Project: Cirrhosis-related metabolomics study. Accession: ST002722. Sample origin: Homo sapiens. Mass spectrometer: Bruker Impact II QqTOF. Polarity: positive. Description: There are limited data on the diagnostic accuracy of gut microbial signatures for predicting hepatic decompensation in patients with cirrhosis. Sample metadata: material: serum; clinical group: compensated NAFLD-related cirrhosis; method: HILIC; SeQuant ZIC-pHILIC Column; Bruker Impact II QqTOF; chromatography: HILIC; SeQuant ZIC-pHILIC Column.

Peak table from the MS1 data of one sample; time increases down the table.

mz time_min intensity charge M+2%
137.065 3.06 3.2e3 - -
271.249 3.11 2.2e4 1 -
500.330 3.11 1.8e4 1 -
159.070 3.11 4.6e3 - -
289.260 3.11 4.0e3 - -
892.620 3.11 3.8e3 1 -
465.293 3.16 1.0e4 1 -
192.111 3.16 2.9e3 - -
533.334 3.16 2.8e3 - -
245.145 3.21 3.2e4 1 -
227.134 3.21 3.1e4 1 -
263.156 3.21 8.0e3 1 -
785.601 3.21 3.2e3 1 -
367.148 3.26 6.3e3 1 -
243.130 3.26 3.6e3 - -
151.102 3.40 6.7e4 1 -
185.134 3.40 4.5e4 1 -
89.064 3.40 7.5e3 - -
168.129 3.40 6.1e3 - -
126.096 3.40 3.7e3 - -
333.152 3.50 8.0e3 1 -
448.314 3.55 1.1e4 1 -
178.095 3.55 7.1e3 - -
114.096 3.55 5.9e3 - -
100.080 3.55 5.8e3 - -
170.123 3.60 3.4e3 - -
633.263 3.65 3.3e3 1 -
159.071 3.70 3.8e3 - -
153.096 3.70 3.3e3 - -
171.107 3.70 3.3e3 - -
232.161 3.75 3.0e3 - -
176.097 3.75 2.8e3 - -
232.034 3.80 2.0e4 1 -
152.076 3.84 7.6e4 1 -
249.061 3.84 7.3e3 1 -
584.270 3.89 6.2e3 - -
681.351 3.89 4.1e3 - -
231.129 3.94 9.9e3 1 -
213.118 3.99 8.7e3 - -
217.113 3.99 7.6e3 - -
164.080 3.99 2.9e3 - -
181.078 4.04 3.2e4 1 -
199.102 4.04 7.5e3 - -
118.091 4.04 7.1e3 - -
100.080 4.04 5.7e3 - -
134.065 4.09 3.4e3 - -
899.645 4.19 4.6e4 1 25
916.670 4.24 5.6e3 1 -
414.308 4.24 3.5e3 - -
155.087 4.29 1.1e5 1 1
128.076 4.29 5.0e4 1 -
109.081 4.29 1.5e4 - -
750.441 4.29 6.8e3 1 18
875.643 4.29 4.4e3 1 -
760.537 4.34 2.8e3 - -
150.064 4.39 1.8e4 - -
86.064 4.39 1.5e4 - -
160.102 4.39 7.6e3 - -
703.583 4.39 3.9e3 - -
522.363 4.44 3.2e4 1 -
524.379 4.44 3.1e4 1 -
153.071 4.44 2.1e4 - -
945.664 4.44 1.3e4 1 21
544.349 4.44 8.9e3 1 -
969.665 4.44 8.5e3 1 -
971.678 4.44 6.7e3 - -
973.694 4.44 5.5e3 1 -
546.363 4.44 4.6e3 1 -
496.348 4.49 9.9e4 1 6
520.348 4.49 5.7e4 1 -
136.045 4.49 3.2e3 - -
494.332 4.54 4.5e3 1 -
533.335 4.59 4.1e3 1 -
483.350 4.59 3.6e3 1 -
123.060 4.64 8.4e3 - -
189.118 4.64 3.9e3 - -
466.325 4.64 3.7e3 - -
171.107 4.64 3.4e3 - -
943.649 4.64 3.4e3 1 -
176.077 4.68 3.0e3 - -
114.071 4.73 3.6e3 - -
642.162 4.73 3.1e3 - -
448.313 4.78 1.1e4 1 -
203.097 4.83 3.6e4 1 -
185.087 4.83 2.9e4 1 -
220.124 4.83 1.5e4 1 -
633.265 4.83 8.9e3 1 10
167.076 4.83 4.0e3 - -
149.065 4.83 3.6e3 - -
649.260 4.88 3.7e3 1 -
583.263 4.93 2.9e3 - -
601.274 4.97 4.7e3 1 -
223.124 4.97 4.4e3 - -
547.313 4.97 3.3e3 1 -
132.107 4.97 3.2e3 - -
301.125 5.02 3.4e3 - -
155.112 5.07 5.6e3 - -
173.123 5.07 5.3e3 - -
191.134 5.07 3.6e3 - -
539.120 5.07 3.0e3 1 47
137.101 5.12 2.8e3 - -
432.319 5.27 1.3e4 1 -
414.308 5.27 4.3e3 1 -
899.644 5.32 6.3e4 1 21
450.329 5.32 5.8e4 1 6
750.441 5.32 1.3e4 1 18
467.355 5.32 1.1e4 1 -
180.071 5.32 4.5e3 - -
105.038 5.32 3.4e3 - -
916.669 5.37 8.2e3 1 25
809.569 5.42 2.6e3 - -
146.086 5.57 8.0e3 - -
86.064 5.57 5.7e3 - -
973.690 5.57 4.9e3 1 -
782.577 5.57 4.2e3 - -
972.680 5.57 3.3e3 - -
265.125 5.62 1.2e4 - -
932.657 5.62 3.9e3 - -
520.348 5.67 1.2e5 1 -
466.324 5.67 1.0e5 1 9
497.352 5.67 7.6e4 - -
483.351 5.67 7.4e4 1 6
948.662 5.67 6.2e4 1 21
961.658 5.67 5.1e4 1 20
987.671 5.67 1.5e4 1 -
494.332 5.67 1.4e4 1 -
544.349 5.67 1.4e4 1 -
991.683 5.67 1.4e4 - -
986.663 5.67 1.3e4 - -
989.687 5.67 1.1e4 1 -
931.635 5.67 7.3e3 - -
448.314 5.67 6.7e3 - -
430.303 5.67 3.7e3 - -
959.644 5.67 3.3e3 - -
478.301 5.72 1.4e4 1 -
480.316 5.72 3.9e3 - -
546.363 5.77 6.0e3 1 -
454.301 5.77 4.6e3 1 -
586.367 5.77 4.2e3 1 15
568.350 5.77 3.4e3 1 -
512.344 5.82 1.2e4 1 7
518.332 5.82 3.3e3 - -
496.348 5.87 2.9e5 - -
522.363 5.87 5.4e4 1 -
525.383 5.87 1.6e4 - -
498.354 5.87 1.4e4 1 -
482.333 5.87 4.8e3 - -
646.426 5.87 3.5e3 1 -
73.068 5.87 3.4e3 - -
510.364 5.92 3.7e3 - -
176.080 5.97 6.9e3 - -
701.569 5.97 3.6e3 - -
524.379 6.01 5.4e4 - -
220.125 6.01 3.7e3 - -
643.391 6.01 3.3e3 1 -
299.146 6.06 7.6e3 1 -
526.386 6.11 3.1e3 - -
132.071 6.16 4.7e3 - -
162.082 6.42 3.2e3 - -
120.070 6.47 3.9e3 1 -
602.363 6.52 3.4e3 1 -
365.199 6.62 4.4e3 1 -
144.071 6.62 4.3e3 - -
240.108 6.67 4.8e3 - -
643.390 6.67 4.0e3 - -
626.362 6.74 5.8e3 1 13
911.447 6.74 3.2e3 1 -
186.118 6.83 3.1e3 - -
128.076 6.83 2.9e3 - -
181.059 6.92 5.4e3 - -
162.064 6.92 5.0e3 - -
113.039 6.97 1.1e4 1 -
245.084 7.00 4.3e3 - -
137.051 7.05 1.0e5 1 -
121.077 7.18 2.0e4 1 -
247.151 7.26 1.9e4 1 -
188.077 7.26 3.9e3 1 -
186.093 7.31 3.3e3 - -
153.046 7.31 3.2e3 - -
375.146 7.55 3.7e3 1 -
182.087 7.60 6.0e3 - -
148.048 7.64 1.1e4 1 6
675.553 7.64 3.0e3 1 -
137.051 7.70 1.0e5 1 1
130.055 7.70 7.8e4 1 1
269.095 7.70 1.6e4 1 -
537.177 7.70 1.2e4 1 -
178.092 7.70 7.3e3 - -
84.048 7.70 6.5e3 - -
158.123 7.72 1.1e4 1 -
328.147 7.88 2.8e3 - -
144.107 7.96 7.7e5 1 1
287.203 7.96 3.5e4 1 3
432.717 7.96 2.9e3 2 -
864.419 8.01 7.6e3 1 14
130.091 8.01 2.8e4 1 -
261.188 8.06 2.3e4 1 -
187.077 8.06 3.3e3 - -
118.091 8.18 1.3e6 1 1
235.172 8.18 1.1e5 1 2
352.251 8.18 1.3e4 1 -
469.331 8.18 6.7e3 - -
245.083 8.28 3.6e3 - -
130.091 8.36 1.2e4 1 -
317.214 8.36 6.6e3 1 -
138.060 8.63 7.8e4 1 -
160.102 8.63 2.3e4 1 -
146.087 8.73 4.0e4 - -
104.075 8.73 2.0e4 - -
134.032 8.73 3.3e3 - -
284.106 8.73 2.7e3 - -
152.076 8.77 3.6e4 1 -
345.137 8.77 2.4e4 1 3
328.110 8.77 2.1e4 1 4
168.075 8.82 2.8e3 - -
493.190 8.87 2.3e4 1 -
158.051 8.87 2.7e3 - -
175.077 8.92 8.9e3 - -
166.092 8.97 5.4e5 1 1
120.085 8.97 3.1e5 1 -
149.065 8.97 1.3e4 1 -
103.059 8.97 8.0e3 1 -
131.054 8.97 6.9e3 - -
229.161 8.97 5.2e3 - -
107.054 8.97 3.0e3 - -
443.174 9.02 1.3e4 1 -
116.075 9.07 1.8e6 1 1
70.069 9.07 1.1e5 1 -
212.101 9.07 6.1e4 1 -
231.140 9.07 1.4e4 - -
813.859 9.07 1.3e4 2 -
327.166 9.07 1.1e4 1 -
138.058 9.07 6.5e3 - -
838.867 9.07 2.9e3 2 -
756.328 9.12 3.2e3 2 -
698.794 9.17 8.1e3 2 -
707.308 9.17 7.0e3 2 -
74.027 9.17 2.8e3 - -
148.102 9.22 1.5e4 - -
214.098 9.22 2.8e3 - -
150.064 9.27 2.5e5 1 4
119.021 9.27 6.9e4 1 5
133.037 9.27 6.3e4 1 -
104.057 9.27 4.2e4 1 -
136.048 9.27 2.0e4 1 -
102.059 9.27 5.9e3 - -
341.181 9.27 5.6e3 - -
784.594 9.27 5.3e3 1 -
281.120 9.27 4.5e3 - -
591.795 9.27 3.8e3 2 -
764.342 9.27 3.4e3 2 -
73.032 9.27 2.7e3 - -
130.091 9.32 4.8e5 1 -
758.578 9.32 2.2e4 1 -
189.129 9.32 1.6e4 - -
84.085 9.32 1.4e4 - -
760.592 9.32 1.0e4 1 11
786.609 9.32 9.0e3 1 22
829.888 9.32 3.7e3 2 -
760.338 9.32 3.3e3 2 -
132.107 9.37 7.3e5 1 1
86.100 9.37 2.9e5 1 -
703.584 9.37 1.1e4 1 17
685.310 9.37 1.0e4 2 -
693.822 9.37 5.7e3 1 -
782.578 9.37 4.7e3 1 -
209.098 9.42 2.0e4 1 -
750.856 9.42 1.7e4 1 -
223.099 9.42 9.8e3 - -
132.120 9.42 9.1e3 - -
312.172 9.42 8.8e3 - -
619.761 9.42 7.6e3 2 -
192.071 9.42 7.1e3 - -
794.368 9.42 4.5e3 2 -
728.826 9.42 3.6e3 - -
118.091 9.47 9.4e5 1 -
72.084 9.47 2.6e5 - -
175.113 9.47 5.6e4 - -
134.086 9.47 6.8e3 - -
684.828 9.47 4.3e3 - -
182.087 9.52 1.2e6 1 -
205.103 9.52 8.0e5 1 -
188.077 9.52 4.3e5 1 -
165.060 9.52 1.9e5 - -
136.081 9.52 1.5e5 - -
585.279 9.52 5.0e4 1 -
603.801 9.52 4.6e4 - -
229.161 9.52 1.5e4 - -
258.117 9.52 7.6e3 - -
118.070 9.52 7.2e3 - -
144.107 9.52 3.8e3 - -
198.103 9.57 2.4e5 1 1
114.071 9.57 2.0e5 - -
246.213 9.57 1.7e5 - -
180.092 9.57 1.0e5 1 -
162.082 9.57 7.9e3 - -
663.278 9.57 4.2e3 2 -
171.155 9.63 7.7e3 - -
104.111 9.68 2.8e5 - -
132.082 9.68 2.5e5 1 -
129.071 9.72 2.5e4 - -
383.123 9.72 8.0e3 - -
152.043 9.77 4.0e3 - -
90.059 9.82 2.5e5 1 -
163.066 9.82 5.0e4 1 -
145.055 9.82 2.5e4 1 -
270.125 9.82 1.4e4 - -
166.059 9.82 1.1e4 - -
85.032 9.82 9.0e3 - -
127.044 9.82 8.4e3 - -
187.102 9.82 3.0e3 - -
733.339 9.87 1.2e4 2 -
97.033 9.87 4.0e3 - -
169.041 9.92 2.5e4 - -
134.086 9.92 9.4e3 - -
339.147 9.92 4.1e3 - -
120.070 9.97 1.4e5 1 -
203.059 10.02 3.1e4 1 -
102.059 10.02 1.7e4 - -
74.064 10.02 1.4e4 - -
168.083 10.02 5.7e3 - -
203.120 10.06 1.2e4 - -
814.367 10.11 3.6e3 2 -
293.153 10.21 4.0e3 - -
814.367 10.21 3.6e3 2 -
205.136 10.21 3.0e3 - -
175.113 10.21 4.1e3 - -
147.082 10.26 1.0e6 1 1
130.055 10.26 7.0e5 1 1
84.048 10.26 3.3e4 1 -
101.075 10.26 3.0e4 - -
118.066 10.26 2.7e4 1 -
711.079 10.31 1.5e4 1 -
212.101 10.31 8.7e3 - -
658.076 10.31 8.0e3 1 97
709.082 10.31 7.1e3 1 -
662.070 10.31 6.0e3 - -
203.059 10.31 4.8e3 - -
603.074 10.31 4.6e3 - -
656.079 10.31 4.5e3 - -
499.066 10.31 3.7e3 - -
719.066 10.31 3.5e3 - -
179.047 10.31 3.2e3 - -
664.066 10.31 3.2e3 - -
497.068 10.31 2.9e3 - -
76.043 10.36 2.1e4 - -
713.076 10.36 1.8e4 1 90
605.072 10.36 1.0e4 - -
607.069 10.36 9.7e3 1 54
606.070 10.36 7.8e3 - -
717.071 10.36 7.6e3 - -
604.073 10.36 4.6e3 - -
793.578 10.36 4.6e3 1 62
792.582 10.36 4.1e3 - -
219.104 10.36 4.1e3 - -
791.582 10.36 2.9e3 - -
501.061 10.36 2.8e3 - -
177.049 10.36 2.7e3 - -
552.070 10.36 2.7e3 - -
130.114 10.41 1.2e5 1 -
126.027 10.41 1.1e4 - -
137.076 10.41 4.5e3 - -
133.066 10.50 1.1e5 1 -
87.059 10.50 1.3e4 - -
116.039 10.50 6.0e3 - -
148.066 10.55 1.8e5 1 -
176.109 10.55 1.4e5 1 -
159.082 10.55 1.0e5 1 -
102.059 10.55 1.7e4 - -
198.103 10.55 1.6e4 - -
116.075 10.55 7.4e3 - -
113.076 10.55 6.1e3 - -
88.043 10.55 5.6e3 - -
162.082 10.55 4.2e3 - -
162.118 10.55 4.2e3 - -
147.027 10.55 2.9e3 - -
106.054 10.60 6.6e4 1 -
177.093 10.60 8.1e3 - -
155.048 10.60 7.2e3 - -
294.162 10.65 8.0e3 1 -
128.037 10.65 4.7e3 - -
276.150 10.65 3.6e3 - -
276.126 10.70 3.2e4 - -
280.146 10.70 1.5e4 1 -
262.135 10.70 6.6e3 1 -
223.099 10.70 6.6e3 - -
252.115 10.70 3.9e3 1 -
170.098 10.70 3.8e3 - -
288.082 10.70 2.9e3 - -
328.146 10.70 2.7e3 - -
287.658 10.70 2.7e3 - -
309.136 10.75 1.6e4 1 4
234.104 10.75 3.9e3 - -
574.302 10.75 2.9e3 - -
134.050 10.79 7.9e3 1 -
198.104 10.95 3.1e3 - -
383.123 10.95 3.1e3 1 -
203.059 10.97 6.1e3 - -
241.038 12.06 1.1e4 1 -
110.076 12.67 4.5e3 - -
